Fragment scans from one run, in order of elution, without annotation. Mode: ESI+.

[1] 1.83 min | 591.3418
59.063	6
88.114	1
101.070	1
101.106	4
119.083	1
229.011	1
230.002	5
237.172	1
313.152	2
367.276	7
435.159	2
435.172	6
436.174	11
491.217	3
492.239	7
530.159	7
533.348	5
560.339	1
574.381	1
591.343	100

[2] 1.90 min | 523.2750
59.062	7
86.097	3
104.107	23
105.110	5
125.000	5
184.072	100
185.076	27
340.291	6
446.275	3
504.343	3
505.347	60
521.691	5

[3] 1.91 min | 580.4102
104.107	2
184.072	9
301.140	6
302.144	6
457.201	1
459.211	1
504.343	6
518.254	2
520.256	2
522.356	100
580.409	17

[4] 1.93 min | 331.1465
91.054	2
92.056	2
98.983	2
119.090	1
149.022	3
150.025	2
176.991	2
193.103	1
205.100	6
206.097	1
208.122	2
219.120	2
220.124	57
222.140	1
223.155	4
235.147	100
237.163	2
281.107	2
296.246	2
299.113	1
313.135	8
314.150	4
331.144	11

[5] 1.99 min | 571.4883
89.060	16
90.063	2
133.085	36
134.088	8
177.111	20
178.115	7
221.137	4
265.164	3
283.175	3
284.181	3
327.201	5
328.209	5
371.228	92
372.232	100
513.366	4
554.433	32
569.642	4

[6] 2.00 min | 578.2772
88.076	2
88.113	95
119.084	8
229.004	4
252.268	3
279.097	3
279.156	2
282.279	37
300.288	25
309.125	3
321.212	3
399.210	2
435.162	14
435.176	11
457.206	85
475.221	4
491.231	8
491.246	2
518.257	100
520.317	4
532.287	4
533.275	19
561.289	3

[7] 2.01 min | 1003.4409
104.112	1
457.149	27
463.213	1
496.322	1
510.352	6
510.369	4
513.216	34
524.263	5
532.345	5
533.339	5
533.366	2
1003.440	100

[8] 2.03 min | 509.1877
223.051	3
309.300	1
367.284	19
368.288	100
397.065	2
453.122	8
509.187	18

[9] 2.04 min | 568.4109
104.107	2
184.072	11
492.344	7
510.355	100
568.409	16

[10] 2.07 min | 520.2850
83.050	1
171.114	3
175.015	2
184.076	1
227.045	2
257.063	1
283.107	3
313.119	18
339.172	1
369.184	3
447.195	32
460.261	2
503.252	100
520.289	20

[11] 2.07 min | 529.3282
89.057	1
104.106	6
133.087	2
162.940	1
309.212	1
327.281	1
328.209	4
329.204	7
330.197	1
330.211	5
445.195	2
445.221	1
469.257	2
470.272	8
489.242	1
490.792	2
492.257	1
492.322	1
492.343	9
492.378	2
493.334	2
499.768	1
499.792	1
511.395	2
512.176	2
512.419	2
527.639	1
529.332	100

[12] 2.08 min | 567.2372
59.062	14
480.312	3
508.372	1
526.230	2
526.251	1
549.283	1
549.293	2
565.409	1
567.237	100

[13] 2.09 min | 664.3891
105.069	2
111.042	1
132.113	2
132.121	1
219.174	3
259.168	3
295.121	5
351.174	1
399.188	2
407.235	4
471.260	3
473.264	1
482.265	1
510.341	3
517.218	6
517.233	3
527.305	8
531.277	3
535.234	12
535.265	3
561.179	2
573.291	2
591.265	2
591.293	2
604.343	2
647.358	94
647.412	2
664.388	100

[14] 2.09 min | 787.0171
104.107	2
473.261	18
474.246	3
510.347	5
511.372	1
521.832	1
530.636	2
532.335	100
533.344	10
554.283	1
787.010	33

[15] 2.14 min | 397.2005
83.051	1
91.053	1
105.069	1
107.083	1
119.085	44
129.053	2
133.064	2
133.092	2
135.075	1
135.085	2
145.100	1
157.099	2
197.128	3
199.107	1
207.098	2
231.075	1
246.227	1
263.125	19
270.236	2
288.238	4
291.139	1
296.198	4
306.260	1
362.270	3
379.290	5
380.292	5
380.310	2
397.200	100

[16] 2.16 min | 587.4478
59.066	26
99.089	8
176.992	15
441.190	12
441.210	6
447.232	12
471.098	30
471.134	6
475.054	6
502.258	100
524.240	80
524.261	13
525.252	77
526.186	96
531.105	32
531.140	13
587.444	63

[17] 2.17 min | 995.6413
310.311	1
377.089	1
433.144	1
446.300	1
447.308	2
464.311	19
465.316	11
473.249	1
473.271	3
489.217	4
490.220	3
507.250	1
532.271	1
532.336	81
580.382	2
581.374	4
934.488	1
995.629	100

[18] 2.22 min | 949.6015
425.240	2
443.251	13
486.294	100
829.649	1
949.600	89

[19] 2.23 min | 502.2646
161.962	2
339.290	1
361.271	1
441.209	20
443.271	1
459.224	3
459.254	2
467.358	1
484.269	1
485.350	1
502.271	100

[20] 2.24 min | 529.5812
86.101	1
95.087	2
113.095	11
147.022	2
205.045	2
335.161	4
335.196	6
341.310	4
361.097	5
417.152	9
457.149	2
459.157	10
459.195	3
469.175	3
469.251	3
469.266	6
469.285	5
470.272	100
471.283	10
471.307	2
494.356	4

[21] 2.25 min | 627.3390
59.062	3
97.076	100
139.095	4
139.124	7
184.082	3
301.146	6
371.259	18
510.339	6
545.349	6
554.183	9
610.223	9
610.275	17

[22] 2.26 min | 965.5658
459.221	3
464.308	1
502.268	3
502.287	1
564.213	1
589.323	1
589.362	1
595.208	1
613.243	1
625.273	2
649.383	2
649.409	3
656.264	2
830.463	1
842.931	1
843.445	1
843.481	1
845.631	16
861.470	3
879.484	2
904.518	16
905.481	1
905.628	2
905.660	2
922.527	5
965.570	100

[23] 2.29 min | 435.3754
59.063	17
82.987	2
86.098	2
117.010	7
135.024	2
147.020	5
159.018	1
165.030	11
165.040	1
183.040	25
198.988	4
211.104	2
215.080	1
215.093	2
229.002	45
295.190	3
312.179	1
319.133	2
353.235	5
375.262	2
377.123	2
377.181	1
377.202	13
379.106	10
417.159	6
418.221	3
418.341	1
435.380	100

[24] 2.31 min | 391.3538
57.072	2
59.062	11
71.087	3
113.132	2
121.029	2
149.022	100
167.033	12
261.151	3
279.157	7
331.143	1
391.352	27

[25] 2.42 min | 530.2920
119.084	15
133.064	5
145.097	3
157.098	4
171.114	4
177.089	11
199.106	8
201.085	8
217.123	3
227.107	12
245.112	7
287.179	3
291.173	6
319.170	18
341.307	6
361.169	4
363.179	5
363.201	4
379.188	62
389.299	7
427.279	4
470.122	4
471.283	7
471.310	33
485.222	31
513.262	4
513.378	3
530.293	100

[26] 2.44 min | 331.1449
91.055	4
98.984	2
119.080	2
149.021	6
150.025	3
189.072	2
205.100	11
207.119	3
219.109	4
220.125	68
222.135	2
223.141	4
225.057	2
225.071	5
235.147	76
236.119	7
237.163	2
251.143	8
255.004	2
264.232	2
281.112	2
282.250	7
313.140	6
313.266	2
314.148	10
314.232	2
314.277	4
331.147	100

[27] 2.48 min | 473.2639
59.062	13
88.114	1
301.141	1
473.266	100

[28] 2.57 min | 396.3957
67.056	1
70.066	9
72.082	1
84.083	1
89.107	1
98.098	3
118.085	1
159.077	1
239.237	1
295.180	1
295.198	4
308.294	9
310.310	13
336.193	1
339.330	3
339.352	3
353.352	21
361.280	1
379.285	1
379.327	1
396.394	100

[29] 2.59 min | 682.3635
525.182	2
581.242	10
637.306	22
680.198	1
682.364	100

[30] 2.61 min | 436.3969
113.070	11
124.996	18
133.088	7
149.024	16
155.115	100
172.141	53
184.072	36
195.121	39
217.049	6
239.154	5
261.037	8
269.257	10
336.334	4
377.125	10
391.276	10
391.342	24
395.100	9
419.339	8
419.374	7

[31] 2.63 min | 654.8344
337.022	6
393.085	6
469.115	4
525.180	17
526.182	3
581.242	57
582.247	14
637.305	100
638.310	50
654.831	1

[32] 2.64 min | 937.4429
301.140	35
659.286	84
937.440	100

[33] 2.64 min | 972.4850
525.177	2
581.240	12
637.304	100
638.305	7
654.330	38
655.330	2
972.481	36

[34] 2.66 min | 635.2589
59.064	11
103.091	8
104.072	4
135.114	1
493.230	8
494.380	22
494.406	3
532.267	14
532.298	3
553.264	100
575.213	15

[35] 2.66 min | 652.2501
89.059	1
184.078	6
185.085	6
225.028	2
523.151	3
570.255	4
579.230	7
579.259	2
617.468	1
634.396	1
635.292	100
637.288	10
638.307	5
644.310	7

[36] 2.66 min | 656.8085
337.029	2
338.028	1
339.026	1
393.087	2
394.091	1
395.091	1
471.133	1
525.180	4
526.184	4
527.180	8
581.243	18
582.248	10
583.247	37
584.251	3
637.307	60
638.314	5
639.314	100
640.312	12
648.302	3
654.335	9
656.810	25

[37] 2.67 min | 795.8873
159.108	3
301.141	21
525.184	2
581.231	11
581.263	7
582.254	2
637.310	69
638.321	9
654.304	3
654.335	27
655.341	3
656.813	3
659.289	52
660.303	3
735.276	88
736.090	4
736.281	100
737.265	7
795.884	26

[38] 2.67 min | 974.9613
525.180	1
581.242	13
635.265	1
637.307	100
638.311	12
639.310	4
640.321	3
654.331	24
655.334	3
656.343	1
659.289	72
660.296	6
966.450	5
966.942	1
974.963	89

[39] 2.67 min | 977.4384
638.299	2
639.326	1
659.290	98
660.288	7
977.440	100

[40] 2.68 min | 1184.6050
119.086	2
263.127	1
307.119	2
397.202	4
411.183	2
531.275	100
548.301	16
637.304	9
654.333	4
1184.601	70

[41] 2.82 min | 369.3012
59.064	2
60.085	1
88.114	3
89.114	1
135.115	1
147.119	1
161.132	1
164.951	3
197.085	1
266.979	12
301.148	5
309.208	9
309.293	2
310.281	10
310.304	3
352.242	1
352.306	1
369.299	100

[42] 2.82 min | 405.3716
59.061	100
106.070	24
119.089	26
127.069	9
322.911	28
344.943	44

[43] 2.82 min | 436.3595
57.071	1
59.061	1
86.097	1
119.083	1
124.999	5
125.010	1
149.021	7
155.111	2
181.025	5
184.072	4
195.119	1
217.056	3
261.043	3
279.172	1
335.225	1
377.123	1
377.139	5
391.284	10
419.255	35
419.285	2
419.318	3
419.373	1
436.355	100

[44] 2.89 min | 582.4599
133.085	1
160.116	1
283.265	62
301.142	4
302.146	3
304.153	2
337.020	3
371.099	3
371.359	2
448.347	3
505.278	2
522.206	7
522.268	1
522.456	1
524.371	12
565.250	3
565.300	2
565.429	17
565.461	5
580.555	2
582.454	100

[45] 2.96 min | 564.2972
161.960	2
236.002	2
443.221	53
444.229	1
461.228	3
461.247	3
503.183	1
504.278	100
505.277	2
522.292	1
564.301	46

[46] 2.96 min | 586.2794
119.083	1
159.084	1
243.963	12
257.989	1
313.268	1
445.265	1
445.289	2
485.201	1
488.309	3
488.324	2
523.561	1
525.228	78
526.259	59
526.305	3
541.253	2
541.276	3
543.238	1
569.337	1
569.359	2
586.281	100

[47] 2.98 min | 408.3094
57.070	5
59.064	7
71.088	2
71.094	3
81.015	2
88.109	3
89.058	3
94.021	2
113.131	7
130.160	10
133.092	2
149.023	100
167.030	24
178.117	1
195.123	17
206.156	8
221.173	34
249.164	4
250.179	49
263.240	5
266.174	20
279.157	7
301.133	6
362.288	3
362.312	13
391.256	3
391.286	87
391.346	44

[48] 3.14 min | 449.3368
59.062	32
104.993	5
137.016	1
171.146	1
243.021	1
315.219	5
366.123	1
367.282	57
368.344	2
375.235	1
375.280	1
389.260	18
389.297	1
407.262	1
414.335	1
417.337	1
431.363	1
432.336	1
449.340	100

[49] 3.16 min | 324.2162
65.036	1
149.022	38
199.079	1
205.083	18
279.093	3
279.162	31
289.164	2
307.182	1
324.220	100

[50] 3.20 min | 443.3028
309.209	49
323.225	100
324.224	1
324.240	1
327.226	2
341.234	4
365.230	1
383.250	31

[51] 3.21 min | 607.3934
301.142	82
323.226	100
329.244	55
341.236	5
367.280	2
431.403	4
487.218	2
529.230	2
545.449	1
547.254	4
571.248	4
605.479	2

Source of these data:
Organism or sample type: Mus musculus
Material: sciatic nerve
Time: 24 weeks of age
Strain: C57BL/6
Treatment: control diet
Title: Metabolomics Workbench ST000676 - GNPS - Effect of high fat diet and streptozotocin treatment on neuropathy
